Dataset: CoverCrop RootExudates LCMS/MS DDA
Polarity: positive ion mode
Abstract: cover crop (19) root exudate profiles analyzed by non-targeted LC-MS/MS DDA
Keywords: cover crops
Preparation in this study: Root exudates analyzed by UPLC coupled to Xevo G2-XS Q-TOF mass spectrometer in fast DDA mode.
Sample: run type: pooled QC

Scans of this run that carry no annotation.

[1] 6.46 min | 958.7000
- 125.9333 (1)
- 464.9869 (1)
- 514.8851 (2)
- 591.4606 (4)
- 653.2896 (2)
- 662.2764 (1)
- 702.9518 (2)
- 736.8980 (1)
- 772.1693 (2)
- 798.0588 (1)
- 801.4493 (2)
- 818.1181 (2)
- 821.3852 (1)
- 825.1971 (1)
- 869.3088 (1)
- 883.9326 (1)
- 926.0309 (1)
- 937.8286 (1)
- 940.4377 (2)
- 942.3547 (1)
- 943.0769 (2)
- 958.6963 (100)

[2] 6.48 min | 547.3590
- 77.0457 (24)
- 167.1201 (26)
- 198.0761 (21)
- 207.0659 (100)
- 229.0674 (26)
- 233.0876 (38)
- 262.1355 (29)
- 264.1252 (21)
- 266.1511 (38)
- 300.0972 (30)
- 311.1872 (21)
- 413.1150 (69)
- 413.1274 (22)
- 431.1883 (23)
- 460.0692 (29)
- 462.3484 (26)
- 467.7184 (24)
- 484.1778 (23)
- 503.2085 (26)
- 507.1428 (26)
- 527.9488 (21)
- 542.8929 (52)

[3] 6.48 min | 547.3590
- 89.0586 (23)
- 122.0299 (24)
- 149.0227 (37)
- 184.0739 (21)
- 204.1306 (22)
- 207.0620 (100)
- 207.0699 (35)
- 258.1520 (19)
- 268.1041 (22)
- 271.0826 (24)
- 306.1906 (18)
- 311.1665 (24)
- 324.7575 (17)
- 325.2484 (19)
- 366.0937 (18)
- 369.1708 (20)
- 393.1932 (17)
- 413.1451 (24)
- 447.9791 (22)
- 450.1764 (18)
- 458.8799 (25)
- 531.3211 (26)

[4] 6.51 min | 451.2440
- 93.0718 (26)
- 114.0937 (27)
- 146.0490 (30)
- 148.1225 (20)
- 168.0702 (16)
- 171.0957 (31)
- 225.1242 (23)
- 225.1706 (19)
- 228.0682 (19)
- 229.0613 (17)
- 235.1316 (20)
- 235.1633 (17)
- 240.1057 (18)
- 267.1246 (27)
- 272.0924 (17)
- 329.0423 (18)
- 393.2253 (22)
- 407.2469 (17)
- 416.2306 (25)
- 433.1661 (27)
- 435.3443 (26)
- 451.2393 (100)

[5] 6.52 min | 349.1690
- 91.0575 (17)
- 100.1172 (14)
- 114.0927 (27)
- 119.0894 (13)
- 125.0562 (11)
- 187.0582 (12)
- 193.0928 (21)
- 208.1353 (13)
- 249.1427 (11)
- 250.1443 (12)
- 251.1273 (12)
- 256.0914 (15)
- 256.1044 (18)
- 277.1606 (13)
- 289.1456 (21)
- 289.1558 (22)
- 291.1610 (38)
- 291.1740 (12)
- 294.1350 (15)
- 309.1178 (13)
- 331.1627 (17)
- 331.1936 (100)

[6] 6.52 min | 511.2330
- 91.0533 (51)
- 109.0066 (58)
- 109.0664 (100)
- 139.1214 (66)
- 151.0808 (60)
- 161.1079 (54)
- 183.1834 (52)
- 209.1647 (77)
- 211.1578 (88)
- 238.1038 (51)
- 259.0537 (54)
- 267.1317 (54)
- 274.1349 (83)
- 295.1156 (49)
- 326.2845 (78)
- 366.8178 (54)
- 375.2093 (88)
- 388.0072 (51)
- 397.3215 (60)
- 420.0838 (74)
- 459.2737 (63)
- 494.2567 (62)

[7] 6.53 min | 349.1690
- 111.0483 (23)
- 123.1233 (32)
- 126.0352 (23)
- 128.1068 (31)
- 133.0973 (28)
- 148.1200 (34)
- 157.1026 (30)
- 167.0769 (24)
- 187.1173 (24)
- 210.1245 (38)
- 217.1090 (29)
- 221.1181 (50)
- 229.1621 (22)
- 231.0559 (23)
- 256.0905 (30)
- 262.1907 (39)
- 267.1212 (31)
- 267.1378 (40)
- 287.1973 (32)
- 331.1775 (33)
- 331.1873 (84)
- 349.1682 (100)

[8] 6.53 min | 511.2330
- 96.0813 (37)
- 115.0812 (64)
- 213.0907 (100)
- 233.1813 (64)
- 234.0781 (60)
- 255.0880 (37)
- 265.1921 (68)
- 265.2072 (37)
- 269.1928 (93)
- 291.1861 (64)
- 311.1442 (47)
- 314.1117 (59)
- 323.1492 (58)
- 336.2295 (68)
- 368.1484 (70)
- 368.9759 (54)
- 394.1397 (36)
- 398.3297 (52)
- 414.2538 (38)
- 423.2566 (48)
- 459.6961 (37)
- 471.2034 (57)

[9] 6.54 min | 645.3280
- 115.0753 (26)
- 135.0884 (31)
- 250.0650 (25)
- 293.2210 (28)
- 296.7457 (26)
- 329.1366 (30)
- 337.2016 (40)
- 340.2521 (24)
- 351.1841 (30)
- 431.7434 (24)
- 453.2250 (29)
- 505.2934 (29)
- 540.6454 (33)
- 550.8356 (25)
- 563.3148 (42)
- 563.9337 (32)
- 595.9545 (25)
- 604.1213 (29)
- 628.3015 (56)
- 628.8598 (30)
- 635.3514 (25)
- 637.8049 (100)

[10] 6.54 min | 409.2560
- 83.0816 (3)
- 112.1166 (2)
- 114.0930 (4)
- 130.0636 (2)
- 164.0352 (2)
- 169.1042 (3)
- 179.1177 (5)
- 209.1203 (3)
- 213.1391 (3)
- 213.1904 (6)
- 269.1440 (3)
- 275.1865 (4)
- 275.2150 (100)
- 276.2149 (16)
- 276.2289 (5)
- 280.0702 (3)
- 300.1742 (2)
- 305.1769 (4)
- 309.2038 (2)
- 369.1576 (3)
- 388.2680 (4)
- 409.2612 (14)

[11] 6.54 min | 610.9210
- 137.0588 (8)
- 193.1039 (9)
- 210.1875 (7)
- 297.2630 (8)
- 317.2130 (7)
- 341.2398 (10)
- 375.1675 (9)
- 391.2226 (9)
- 396.3302 (8)
- 409.1748 (10)
- 422.6602 (11)
- 430.6859 (7)
- 465.2715 (10)
- 473.2266 (9)
- 483.9214 (16)
- 484.2140 (17)
- 510.4053 (8)
- 511.2252 (7)
- 540.3634 (8)
- 552.2830 (12)
- 593.9783 (10)
- 610.9234 (100)

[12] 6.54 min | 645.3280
- 70.0654 (31)
- 99.0433 (38)
- 127.0805 (48)
- 249.1141 (33)
- 254.1599 (49)
- 257.0794 (38)
- 286.3114 (32)
- 296.1446 (42)
- 313.0312 (46)
- 333.2058 (78)
- 339.2321 (46)
- 411.2909 (44)
- 496.8907 (37)
- 502.3372 (72)
- 504.8313 (75)
- 523.1705 (57)
- 533.4224 (33)
- 573.4729 (32)
- 580.4531 (32)
- 627.4127 (100)
- 628.3171 (32)
- 637.4739 (46)

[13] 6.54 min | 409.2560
- 83.0866 (14)
- 97.1068 (10)
- 98.0998 (8)
- 100.1216 (7)
- 112.1217 (8)
- 114.0960 (8)
- 135.0813 (18)
- 168.0699 (7)
- 173.0734 (10)
- 273.0383 (7)
- 275.2107 (100)
- 275.2251 (32)
- 276.2241 (11)
- 326.2878 (11)
- 327.0980 (7)
- 327.2302 (9)
- 327.2764 (7)
- 331.1921 (7)
- 346.1608 (11)
- 349.1594 (8)
- 365.6581 (7)
- 374.2379 (8)

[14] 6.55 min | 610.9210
- 117.0942 (15)
- 133.0913 (17)
- 143.1243 (18)
- 239.1100 (17)
- 253.1407 (17)
- 275.2028 (19)
- 303.1557 (17)
- 317.2257 (21)
- 341.2474 (24)
- 367.2567 (21)
- 369.1783 (17)
- 443.7346 (19)
- 475.1329 (100)
- 507.6800 (24)
- 511.2375 (20)
- 512.1903 (24)
- 518.7700 (17)
- 545.4058 (27)
- 582.2889 (19)
- 589.4664 (16)
- 593.3701 (17)
- 594.4722 (17)

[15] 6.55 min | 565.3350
- 114.0951 (67)
- 159.0823 (53)
- 178.0759 (55)
- 186.1095 (53)
- 205.1018 (53)
- 220.0595 (69)
- 221.1137 (80)
- 261.1413 (53)
- 361.2441 (67)
- 405.1474 (53)
- 410.3191 (80)
- 414.1274 (57)
- 443.8208 (67)
- 466.3052 (100)
- 471.2462 (73)
- 474.8583 (55)
- 483.2623 (86)
- 510.0938 (76)
- 523.3386 (61)
- 547.3074 (67)
- 549.1799 (82)
- 549.2302 (59)

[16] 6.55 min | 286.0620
- 109.1041 (7)
- 127.0833 (10)
- 133.1072 (7)
- 151.0065 (8)
- 175.1479 (6)
- 184.1334 (13)
- 185.1776 (5)
- 186.1293 (4)
- 205.1670 (7)
- 216.1829 (5)
- 240.0578 (7)
- 245.0656 (5)
- 245.1568 (8)
- 247.0527 (6)
- 253.0606 (7)
- 259.0866 (7)
- 268.1955 (5)
- 269.1543 (8)
- 269.2217 (5)
- 270.0638 (40)
- 271.0674 (100)
- 272.0775 (11)

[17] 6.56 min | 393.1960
- 96.0860 (49)
- 117.0817 (51)
- 127.0575 (33)
- 130.0671 (42)
- 135.0873 (33)
- 149.0335 (89)
- 156.1230 (54)
- 167.1202 (41)
- 185.0617 (28)
- 213.2004 (30)
- 215.1543 (52)
- 220.1743 (29)
- 232.2243 (29)
- 233.0601 (100)
- 265.2301 (33)
- 293.1598 (31)
- 294.1455 (39)
- 305.1519 (33)
- 318.1072 (30)
- 333.3952 (48)
- 376.2511 (64)
- 376.3012 (73)

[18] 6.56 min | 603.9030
- 114.0961 (18)
- 117.0964 (13)
- 140.0717 (8)
- 207.0610 (6)
- 207.0718 (25)
- 217.1025 (7)
- 227.7456 (7)
- 265.1061 (13)
- 302.1974 (8)
- 325.2232 (9)
- 326.1806 (21)
- 340.0381 (7)
- 442.3522 (8)
- 449.1736 (8)
- 474.3334 (8)
- 485.7604 (8)
- 489.6960 (6)
- 500.7049 (9)
- 522.1679 (7)
- 547.4062 (11)
- 587.2462 (7)
- 603.9068 (100)

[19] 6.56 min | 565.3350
- 124.9938 (41)
- 145.1063 (57)
- 215.0965 (49)
- 290.1509 (41)
- 302.9633 (48)
- 312.2027 (62)
- 339.2875 (70)
- 341.1078 (43)
- 352.7746 (44)
- 364.7630 (46)
- 401.2875 (56)
- 414.1201 (58)
- 415.1324 (41)
- 421.1425 (79)
- 465.3570 (100)
- 471.3154 (69)
- 482.7798 (51)
- 498.8873 (49)
- 499.2212 (48)
- 504.1767 (79)
- 541.4553 (79)
- 557.8197 (48)

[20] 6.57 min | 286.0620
- 68.0511 (12)
- 97.0425 (8)
- 123.0922 (13)
- 129.0708 (8)
- 135.0388 (6)
- 144.0848 (7)
- 149.0626 (20)
- 151.0141 (9)
- 152.0120 (6)
- 161.1146 (15)
- 177.0286 (8)
- 181.0355 (10)
- 205.1665 (14)
- 268.2089 (10)
- 268.2167 (17)
- 270.0602 (21)
- 270.0706 (18)
- 271.0701 (100)
- 272.0563 (10)
- 272.0749 (26)
- 272.1012 (8)
- 282.2485 (14)

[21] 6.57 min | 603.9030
- 114.0876 (40)
- 133.0919 (27)
- 180.0621 (34)
- 243.0810 (27)
- 291.1602 (29)
- 381.1865 (100)
- 381.2431 (35)
- 389.0348 (26)
- 391.1981 (32)
- 400.2583 (39)
- 427.9019 (30)
- 436.1393 (38)
- 442.6802 (69)
- 445.3171 (29)
- 461.1472 (34)
- 467.2438 (42)
- 500.3644 (29)
- 549.9167 (27)
- 563.1871 (50)
- 564.0718 (33)
- 581.4178 (36)
- 586.2645 (27)

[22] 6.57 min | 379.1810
- 111.0073 (32)
- 111.0546 (32)
- 122.0303 (37)
- 148.1284 (28)
- 155.1317 (24)
- 181.1104 (28)
- 204.0938 (26)
- 209.0901 (30)
- 218.0945 (26)
- 226.1410 (23)
- 234.0807 (63)
- 235.1470 (22)
- 239.1366 (28)
- 247.1414 (28)
- 251.1534 (36)
- 266.1450 (23)
- 291.1903 (100)
- 291.2047 (57)
- 292.2005 (27)
- 298.0532 (23)
- 344.2687 (59)
- 361.1967 (35)

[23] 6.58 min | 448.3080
- 112.1127 (85)
- 113.1264 (47)
- 128.1137 (39)
- 152.0589 (35)
- 167.0082 (33)
- 190.1461 (42)
- 196.1371 (45)
- 208.0649 (55)
- 211.1092 (45)
- 219.1777 (41)
- 221.1183 (33)
- 224.1339 (74)
- 267.1745 (83)
- 349.1104 (97)
- 359.2217 (33)
- 366.1105 (62)
- 367.1184 (46)
- 387.2483 (41)
- 395.1429 (33)
- 419.2669 (47)
- 431.1927 (33)
- 448.3058 (100)

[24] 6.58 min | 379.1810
- 93.0753 (39)
- 114.0892 (26)
- 119.0879 (23)
- 123.0492 (32)
- 147.0870 (22)
- 181.1054 (27)
- 183.0658 (22)
- 203.1018 (23)
- 209.0335 (38)
- 247.1766 (31)
- 249.1080 (23)
- 261.2497 (24)
- 273.1847 (100)
- 289.1471 (53)
- 291.1962 (91)
- 292.1955 (65)
- 305.1777 (24)
- 307.1480 (23)
- 317.2134 (37)
- 344.0627 (25)
- 361.2024 (56)
- 362.2599 (31)

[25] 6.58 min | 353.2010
- 67.0573 (12)
- 81.0687 (10)
- 107.0905 (11)
- 123.0809 (9)
- 126.0963 (8)
- 129.0271 (13)
- 147.0793 (8)
- 155.0818 (9)
- 194.1746 (10)
- 225.9122 (8)
- 233.1618 (8)
- 236.2002 (100)
- 236.2133 (36)
- 240.1383 (8)
- 251.1223 (10)
- 251.1633 (9)
- 254.2081 (20)
- 254.2202 (30)
- 279.1619 (10)
- 335.2332 (18)
- 340.6838 (9)
- 353.2035 (18)

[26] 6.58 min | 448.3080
- 107.0391 (57)
- 112.1109 (69)
- 112.1189 (51)
- 193.1242 (62)
- 210.1548 (34)
- 213.1916 (41)
- 225.0276 (54)
- 265.1120 (46)
- 265.2238 (39)
- 267.1687 (38)
- 277.1941 (40)
- 278.1054 (67)
- 310.1338 (37)
- 313.2127 (35)
- 347.2143 (34)
- 349.2121 (48)
- 366.9875 (40)
- 367.1053 (34)
- 389.1960 (40)
- 403.1465 (100)
- 408.2003 (50)
- 413.1856 (49)

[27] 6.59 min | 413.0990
- 81.0740 (9)
- 114.0847 (16)
- 114.0930 (83)
- 126.1339 (10)
- 149.0229 (100)
- 150.0303 (20)
- 189.0520 (14)
- 196.1696 (20)
- 199.1786 (12)
- 207.0670 (86)
- 208.0744 (17)
- 213.1944 (10)
- 214.2029 (10)
- 226.2123 (10)
- 249.1844 (10)
- 251.0511 (9)
- 267.1298 (11)
- 293.1083 (9)
- 372.3119 (9)
- 373.1493 (11)
- 373.2123 (9)
- 391.9437 (9)

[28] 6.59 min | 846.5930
- 151.1237 (1)
- 216.0228 (1)
- 232.0433 (1)
- 328.1789 (1)
- 480.0141 (1)
- 553.8734 (1)
- 567.1228 (1)
- 569.2701 (1)
- 589.3281 (1)
- 611.1535 (1)
- 615.9084 (1)
- 658.3479 (2)
- 733.5759 (1)
- 734.3505 (2)
- 763.6841 (1)
- 772.4148 (2)
- 773.3492 (2)
- 797.3758 (1)
- 801.1783 (1)
- 813.4551 (1)
- 824.7870 (1)
- 846.5948 (100)

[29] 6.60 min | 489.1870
- 100.0673 (23)
- 114.0924 (37)
- 161.1097 (32)
- 188.1129 (26)
- 283.2533 (21)
- 291.1660 (36)
- 291.1826 (23)
- 304.1630 (25)
- 306.1125 (22)
- 318.1969 (23)
- 319.2238 (21)
- 334.1667 (32)
- 345.1683 (36)
- 348.0444 (43)
- 373.4271 (23)
- 374.2493 (30)
- 408.1954 (36)
- 429.2264 (100)
- 432.7010 (34)
- 435.4036 (35)
- 470.2482 (23)
- 472.2080 (27)

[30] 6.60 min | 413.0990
- 100.1097 (9)
- 105.0741 (6)
- 114.0921 (70)
- 121.0337 (10)
- 149.0258 (100)
- 150.0286 (7)
- 166.1227 (12)
- 172.1643 (16)
- 189.0504 (6)
- 189.0609 (9)
- 196.1708 (7)
- 206.1246 (8)
- 207.0617 (35)
- 207.0739 (24)
- 226.2128 (8)
- 249.1803 (7)
- 265.0989 (11)
- 266.2128 (9)
- 271.2318 (8)
- 332.1359 (10)
- 373.1468 (13)
- 397.3083 (8)

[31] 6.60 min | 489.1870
- 134.1078 (32)
- 158.0653 (32)
- 185.1155 (34)
- 189.0258 (37)
- 189.1748 (42)
- 207.0660 (37)
- 216.1346 (49)
- 240.1286 (31)
- 243.0900 (28)
- 291.1700 (38)
- 349.2909 (25)
- 351.1432 (25)
- 359.0991 (29)
- 367.1501 (100)
- 379.3069 (50)
- 382.2800 (33)
- 389.2614 (36)
- 392.1778 (27)
- 405.2311 (28)
- 440.1086 (33)
- 442.3310 (33)
- 467.2608 (51)

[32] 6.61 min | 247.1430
- 77.0426 (16)
- 91.0606 (18)
- 91.0672 (14)
- 95.0565 (26)
- 103.0526 (28)
- 107.0619 (21)
- 115.0572 (21)
- 119.0833 (20)
- 124.0584 (15)
- 124.0876 (100)
- 133.1048 (16)
- 136.0990 (14)
- 156.0815 (30)
- 159.0744 (20)
- 161.0667 (23)
- 173.1326 (19)
- 190.0716 (15)
- 205.1367 (15)
- 218.0995 (41)
- 230.1951 (15)
- 232.1192 (50)
- 233.0969 (27)

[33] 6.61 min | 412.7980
- 114.0914 (57)
- 114.0967 (16)
- 149.0262 (100)
- 150.0251 (12)
- 189.0499 (11)
- 196.1659 (12)
- 203.1384 (9)
- 204.1034 (10)
- 207.0658 (34)
- 223.1627 (14)
- 226.2238 (18)
- 238.2283 (15)
- 265.2291 (9)
- 266.2181 (10)
- 305.1667 (9)
- 331.2154 (10)
- 339.1905 (11)
- 352.1537 (12)
- 366.1121 (12)
- 377.1818 (9)
- 395.1785 (13)
- 397.3245 (18)

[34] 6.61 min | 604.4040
- 107.0930 (58)
- 186.0547 (35)
- 210.0860 (43)
- 213.0793 (35)
- 234.1091 (31)
- 243.0851 (32)
- 275.0426 (42)
- 293.1669 (52)
- 308.0574 (42)
- 324.1244 (35)
- 340.7776 (91)
- 352.2471 (32)
- 386.3210 (62)
- 412.2845 (42)
- 485.3851 (100)
- 540.6328 (64)
- 569.3239 (62)
- 578.2354 (34)
- 585.6070 (34)
- 587.7669 (34)
- 589.1711 (66)
- 595.9280 (44)

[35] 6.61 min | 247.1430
- 91.0359 (20)
- 105.0653 (24)
- 115.0546 (43)
- 119.0806 (17)
- 124.0817 (39)
- 124.0895 (81)
- 148.1126 (34)
- 160.1360 (19)
- 162.1297 (18)
- 166.0898 (20)
- 169.1004 (42)
- 188.1312 (17)
- 189.1381 (26)
- 191.0733 (21)
- 191.1246 (22)
- 200.0589 (19)
- 204.0461 (43)
- 205.1029 (17)
- 218.0972 (100)
- 227.0765 (19)
- 232.1143 (47)
- 233.1148 (33)

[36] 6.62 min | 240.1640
- 69.0338 (9)
- 69.0716 (26)
- 85.0649 (14)
- 96.0849 (9)
- 102.0869 (15)
- 102.0954 (27)
- 107.0471 (9)
- 116.1108 (28)
- 127.9515 (10)
- 133.1008 (10)
- 141.0733 (9)
- 142.9033 (12)
- 158.1488 (9)
- 159.0257 (35)
- 165.1585 (9)
- 182.0980 (15)
- 185.1302 (26)
- 188.1290 (9)
- 197.1134 (11)
- 200.2012 (100)
- 211.1271 (16)
- 211.1392 (31)

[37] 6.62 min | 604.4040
- 163.0435 (92)
- 179.0720 (48)
- 190.1653 (48)
- 192.0344 (60)
- 268.2169 (70)
- 276.1567 (52)
- 291.2004 (72)
- 336.1853 (88)
- 337.2094 (84)
- 386.2074 (74)
- 397.3092 (66)
- 442.8342 (62)
- 444.2526 (82)
- 461.2807 (78)
- 472.2888 (84)
- 475.2049 (58)
- 486.2298 (66)
- 525.2671 (50)
- 540.3854 (100)
- 546.3262 (58)
- 588.2283 (50)
- 596.3154 (68)

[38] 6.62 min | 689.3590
- 322.1353 (46)
- 353.2498 (49)
- 365.8284 (48)
- 390.4221 (49)
- 408.0999 (44)
- 410.1604 (48)
- 473.3699 (52)
- 494.2066 (79)
- 504.3135 (100)
- 523.2817 (49)
- 524.2427 (59)
- 542.9898 (52)
- 585.2326 (52)
- 590.2349 (70)
- 593.3011 (48)
- 594.2642 (68)
- 617.3037 (65)
- 618.8896 (51)
- 643.3139 (89)
- 657.8071 (56)
- 660.9609 (78)
- 667.4726 (48)

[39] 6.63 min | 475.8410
- 100.1094 (36)
- 114.0941 (100)
- 121.1053 (22)
- 196.1722 (24)
- 201.1917 (24)
- 206.0817 (42)
- 227.1284 (33)
- 279.0917 (27)
- 293.1463 (58)
- 294.1574 (29)
- 295.7612 (40)
- 297.2508 (25)
- 301.0887 (20)
- 311.2282 (35)
- 319.2760 (20)
- 327.2645 (52)
- 361.2018 (26)
- 373.2191 (30)
- 395.1638 (40)
- 408.2031 (27)
- 435.1960 (26)
- 458.2556 (30)

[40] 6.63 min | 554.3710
- 133.0907 (46)
- 139.0749 (63)
- 175.1004 (88)
- 199.1385 (80)
- 321.1499 (100)
- 348.1051 (43)
- 366.3478 (46)
- 367.1423 (68)
- 370.6631 (51)
- 385.0711 (85)
- 397.3269 (48)
- 416.2440 (42)
- 425.2807 (69)
- 465.6743 (43)
- 471.1977 (48)
- 472.2617 (63)
- 495.2670 (72)
- 510.3663 (66)
- 513.2044 (55)
- 541.0381 (57)
- 546.7994 (43)
- 547.8339 (51)

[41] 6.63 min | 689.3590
- 115.0396 (56)
- 199.0408 (62)
- 199.1638 (86)
- 245.0485 (54)
- 281.0583 (54)
- 286.1282 (72)
- 324.1922 (50)
- 338.1421 (100)
- 404.3183 (92)
- 467.0927 (76)
- 536.7169 (52)
- 551.7758 (54)
- 555.0980 (56)
- 558.2578 (50)
- 568.8940 (52)
- 586.7502 (58)
- 598.7142 (70)
- 599.2955 (52)
- 609.2220 (60)
- 648.3408 (52)
- 658.0783 (52)
- 681.1097 (54)

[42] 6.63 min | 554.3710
- 184.0768 (45)
- 215.1128 (45)
- 219.1164 (85)
- 230.0382 (45)
- 241.1768 (47)
- 281.1773 (47)
- 309.1449 (55)
- 337.2090 (47)
- 340.2755 (47)
- 392.1042 (53)
- 425.2910 (47)
- 436.2656 (67)
- 465.1134 (71)
- 475.1230 (47)
- 490.3613 (58)
- 505.6805 (85)
- 510.2971 (100)
- 517.2076 (60)
- 533.2696 (60)
- 537.3917 (49)
- 549.3450 (55)
- 552.3129 (65)

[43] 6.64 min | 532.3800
- 114.0914 (63)
- 221.1133 (49)
- 245.1842 (47)
- 249.1940 (45)
- 274.7252 (74)
- 276.7270 (47)
- 291.7213 (47)
- 297.1780 (45)
- 341.1096 (45)
- 344.2841 (54)
- 355.0915 (46)
- 387.7235 (45)
- 389.8141 (56)
- 397.3126 (46)
- 409.8405 (100)
- 410.3120 (56)
- 411.0779 (57)
- 411.3140 (44)
- 459.8748 (76)
- 466.8718 (53)
- 479.4070 (73)
- 532.3867 (45)

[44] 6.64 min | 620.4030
- 149.0285 (56)
- 192.1004 (47)
- 198.0972 (84)
- 221.1609 (49)
- 236.1052 (54)
- 315.1053 (47)
- 327.2155 (72)
- 339.1328 (42)
- 380.7932 (54)
- 383.3000 (44)
- 392.1047 (44)
- 411.1837 (67)
- 417.2143 (82)
- 433.2102 (74)
- 434.3391 (42)
- 492.9470 (53)
- 497.1932 (100)
- 505.2495 (44)
- 520.3982 (47)
- 523.1892 (53)
- 562.8679 (67)
- 563.3889 (98)

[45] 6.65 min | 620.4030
- 151.0266 (63)
- 181.0233 (52)
- 181.0487 (43)
- 191.1586 (31)
- 198.1667 (45)
- 207.0705 (49)
- 250.0964 (33)
- 278.1174 (61)
- 319.1312 (35)
- 358.1104 (39)
- 382.3020 (31)
- 401.1860 (39)
- 419.1759 (100)
- 420.1458 (83)
- 436.3166 (37)
- 457.7428 (37)
- 501.3977 (39)
- 507.1149 (44)
- 555.9903 (34)
- 557.0568 (56)
- 561.8674 (33)
- 612.4372 (35)

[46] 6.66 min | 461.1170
- 69.0782 (8)
- 149.0253 (8)
- 149.0325 (3)
- 156.1470 (3)
- 197.0437 (4)
- 207.0640 (15)
- 207.0751 (9)
- 229.0477 (14)
- 265.1064 (100)
- 265.1194 (25)
- 266.1123 (10)
- 266.2115 (3)
- 284.1195 (4)
- 333.2402 (3)
- 338.0609 (3)
- 349.6538 (4)
- 380.0699 (12)
- 389.2528 (19)
- 395.2287 (3)
- 403.0991 (22)
- 404.1059 (8)
- 444.2295 (5)

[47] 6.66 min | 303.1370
- 99.0957 (10)
- 107.0854 (9)
- 109.0746 (10)
- 123.1096 (14)
- 137.1263 (11)
- 139.0819 (9)
- 149.0255 (48)
- 159.1246 (10)
- 161.1328 (9)
- 165.0321 (11)
- 175.0401 (12)
- 178.1341 (9)
- 191.0209 (11)
- 202.1654 (9)
- 221.0796 (11)
- 221.1700 (100)
- 222.1088 (12)
- 225.0294 (12)
- 230.1638 (10)
- 231.1394 (26)
- 250.1096 (11)
- 286.1818 (15)

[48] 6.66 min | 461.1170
- 134.0839 (6)
- 135.1060 (6)
- 149.0254 (8)
- 207.0656 (22)
- 265.1098 (100)
- 266.1099 (10)
- 286.1982 (5)
- 314.2100 (5)
- 318.1326 (6)
- 369.2380 (8)
- 371.2366 (5)
- 371.2538 (8)
- 376.1321 (5)
- 380.0659 (15)
- 389.2225 (5)
- 389.2469 (38)
- 396.2713 (6)
- 397.3088 (5)
- 403.0900 (7)
- 403.1038 (15)
- 404.1038 (8)
- 425.2556 (6)

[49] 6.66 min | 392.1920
- 100.1120 (35)
- 100.1211 (77)
- 114.0897 (100)
- 135.0868 (100)
- 141.0669 (49)
- 144.0617 (58)
- 167.1260 (54)
- 171.0923 (51)
- 174.1351 (35)
- 201.0465 (38)
- 220.1942 (55)
- 221.1076 (40)
- 225.1574 (51)
- 239.0553 (55)
- 262.1725 (52)
- 277.1613 (71)
- 324.2342 (44)
- 331.2295 (66)
- 335.1826 (69)
- 340.2619 (45)
- 363.1982 (38)
- 375.2229 (52)

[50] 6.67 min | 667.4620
- 135.0885 (41)
- 303.1240 (25)
- 309.1081 (43)
- 311.8373 (37)
- 434.2304 (100)
- 480.1792 (27)
- 490.1940 (35)
- 538.4703 (27)
- 539.3768 (29)
- 543.2349 (43)
- 553.2185 (95)
- 558.7414 (36)
- 560.7831 (26)
- 564.1331 (42)
- 564.2187 (26)
- 571.1220 (32)
- 603.9399 (26)
- 624.5129 (32)
- 628.6472 (26)
- 652.7363 (33)
- 658.9541 (32)
- 659.5084 (37)

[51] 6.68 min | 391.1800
- 114.0969 (100)
- 132.0494 (32)
- 149.0991 (30)
- 152.1504 (44)
- 209.1700 (40)
- 237.1217 (47)
- 251.1453 (41)
- 253.1082 (57)
- 254.1165 (45)
- 278.1462 (45)
- 292.1764 (31)
- 302.1816 (49)
- 303.1895 (56)
- 309.1322 (45)
- 313.1511 (36)
- 323.1961 (44)
- 333.1711 (40)
- 345.2035 (44)
- 350.1682 (88)
- 358.2341 (37)
- 373.2057 (41)
- 391.1805 (56)

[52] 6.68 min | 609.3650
- 112.1221 (24)
- 118.0563 (24)
- 245.0641 (26)
- 260.0952 (23)
- 260.9569 (33)
- 293.1642 (46)
- 312.0262 (35)
- 355.0828 (26)
- 361.2423 (25)
- 368.7869 (31)
- 377.3851 (100)
- 381.1980 (39)
- 437.2488 (23)
- 465.7703 (23)
- 466.2941 (22)
- 475.2527 (36)
- 481.2695 (22)
- 502.9115 (38)
- 551.2098 (22)
- 562.4361 (43)
- 569.2253 (28)
- 569.2855 (41)

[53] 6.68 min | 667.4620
- 132.0330 (38)
- 133.0896 (82)
- 147.0151 (57)
- 210.1233 (38)
- 211.0919 (42)
- 311.8719 (59)
- 380.0802 (39)
- 383.2211 (43)
- 447.2472 (39)
- 455.3384 (100)
- 493.5006 (38)
- 494.6908 (38)
- 503.2141 (43)
- 540.1838 (39)
- 591.4051 (72)
- 594.9623 (43)
- 614.2832 (95)
- 618.4841 (74)
- 627.3374 (42)
- 637.4748 (37)
- 651.3801 (39)
- 655.4739 (50)

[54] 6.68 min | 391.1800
- 114.0880 (42)
- 121.0653 (53)
- 135.0823 (66)
- 195.0651 (52)
- 204.1760 (33)
- 211.1458 (48)
- 212.0676 (55)
- 215.1280 (32)
- 220.1841 (44)
- 235.0921 (54)
- 258.1553 (32)
- 265.1379 (39)
- 272.2025 (64)
- 291.0740 (46)
- 305.1189 (35)
- 307.1549 (82)
- 318.1766 (36)
- 330.2167 (46)
- 333.1711 (85)
- 373.1620 (46)
- 373.2037 (100)
- 382.3517 (35)

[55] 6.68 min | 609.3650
- 114.0987 (28)
- 199.1098 (23)
- 215.1422 (35)
- 270.0750 (39)
- 289.1615 (39)
- 340.7736 (31)
- 374.2965 (28)
- 387.0704 (41)
- 388.1104 (42)
- 405.1384 (21)
- 438.1318 (68)
- 509.2320 (32)
- 543.1203 (25)
- 549.2850 (36)
- 552.9649 (24)
- 557.3998 (28)
- 561.1695 (40)
- 566.2725 (21)
- 569.1561 (23)
- 576.2979 (26)
- 580.3461 (100)
- 600.3337 (24)

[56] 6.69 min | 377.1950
- 128.0371 (9)
- 135.1164 (11)
- 137.1328 (9)
- 144.0565 (11)
- 195.0901 (9)
- 196.1726 (20)
- 205.0890 (13)
- 208.1026 (18)
- 209.1162 (12)
- 237.0598 (9)
- 251.1185 (16)
- 278.0701 (19)
- 295.1475 (30)
- 304.2244 (15)
- 318.1503 (14)
- 319.1917 (23)
- 337.1405 (10)
- 337.1688 (11)
- 341.2459 (14)
- 359.2215 (17)
- 360.1885 (33)
- 377.1960 (100)

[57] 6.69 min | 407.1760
- 81.0711 (55)
- 107.0492 (46)
- 121.1011 (63)
- 175.1174 (45)
- 199.1378 (49)
- 216.1092 (46)
- 246.8778 (49)
- 262.0540 (86)
- 267.1339 (60)
- 267.1527 (86)
- 325.1963 (53)
- 325.2091 (72)
- 327.0320 (49)
- 345.2480 (46)
- 349.1109 (78)
- 361.1702 (89)
- 365.1972 (64)
- 365.2419 (100)
- 366.1717 (80)
- 366.1985 (63)
- 371.2610 (60)
- 405.0456 (58)

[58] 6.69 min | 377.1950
- 123.0788 (13)
- 135.0778 (17)
- 147.1156 (12)
- 167.1564 (14)
- 177.0423 (14)
- 177.0968 (14)
- 177.1115 (13)
- 191.1493 (14)
- 229.0962 (32)
- 249.1207 (22)
- 263.1455 (15)
- 263.1864 (15)
- 289.2133 (25)
- 290.1849 (15)
- 295.1455 (45)
- 296.2292 (18)
- 319.1557 (16)
- 333.1509 (26)
- 343.2276 (13)
- 359.2210 (13)
- 359.2462 (26)
- 377.1942 (100)

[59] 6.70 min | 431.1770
- 96.0834 (100)
- 114.0957 (81)
- 153.0972 (68)
- 162.0992 (50)
- 173.1383 (46)
- 185.0872 (49)
- 197.1183 (45)
- 204.0341 (43)
- 204.0660 (45)
- 209.1671 (56)
- 214.2012 (39)
- 219.1941 (43)
- 254.0576 (73)
- 323.2390 (50)
- 331.2105 (46)
- 347.1672 (40)
- 349.1125 (61)
- 350.1216 (46)
- 373.1969 (62)
- 391.1648 (68)
- 391.2094 (46)
- 414.3343 (48)

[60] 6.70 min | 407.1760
- 101.1147 (36)
- 109.0942 (34)
- 119.0855 (47)
- 135.0784 (36)
- 149.0258 (69)
- 151.0804 (47)
- 156.0871 (66)
- 162.1030 (51)
- 183.1143 (100)
- 217.1202 (36)
- 218.1322 (54)
- 219.1233 (56)
- 242.9431 (64)
- 251.1072 (39)
- 263.0208 (36)
- 279.8711 (71)
- 305.1786 (37)
- 325.1164 (37)
- 335.1973 (39)
- 347.1763 (40)
- 372.2612 (43)
- 389.2201 (57)
